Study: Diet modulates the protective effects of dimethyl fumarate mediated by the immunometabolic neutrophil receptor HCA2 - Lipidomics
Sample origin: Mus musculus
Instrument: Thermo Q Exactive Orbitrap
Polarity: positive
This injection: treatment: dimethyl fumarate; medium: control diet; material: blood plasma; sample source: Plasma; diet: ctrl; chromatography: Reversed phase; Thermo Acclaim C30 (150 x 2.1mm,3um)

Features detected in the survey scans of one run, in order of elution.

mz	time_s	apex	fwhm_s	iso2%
916.808	1246	5.7e6	10	-
1679.505	1246	4.8e6	13	45
941.831	1246	4.3e6	29	-
973.741	1246	3.1e6	22	-
1834.588	1246	2.8e6	19	-
726.617	1246	1.2e6	16	-
339.288	1246	9.6e5	24	-
629.549	1248	6.6e6	19	-
895.717	1248	5.9e6	16	-
947.725	1248	5.0e6	13	-
964.719	1248	2.0e6	10	-
1028.858	1248	1.7e6	27	-
627.534	1251	8.5e6	16	-
1814.531	1251	5.6e6	16	64
921.730	1251	3.0e6	19	-
938.815	1254	7.6e6	27	-
1577.330	1254	4.3e6	11	-
653.550	1254	3.6e6	14	-
964.832	1254	3.4e6	27	-
563.503	1254	3.1e6	16	-
1840.543	1254	2.2e6	24	-
810.755	1257	6.5e6	11	-
983.801	1257	6.0e6	11	29
589.518	1257	5.1e6	14	-
919.772	1257	4.9e6	11	-
591.534	1257	2.8e6	14	-
537.487	1257	1.8e6	14	-
367.336	1257	1.5e6	27	-
702.618	1259	7.0e6	14	-
1004.862	1259	5.2e6	19	-
735.547	1259	4.3e6	11	-
381.351	1259	3.8e6	11	-
1628.349	1259	2.3e6	11	-
565.518	1259	1.4e6	30	-
1065.934	1262	6.6e6	14	37
940.829	1262	5.6e6	22	-
1817.549	1262	2.0e6	19	-
561.524	1262	1.6e6	14	-
632.633	1262	1.5e6	8	-
990.850	1262	1.2e6	16	-
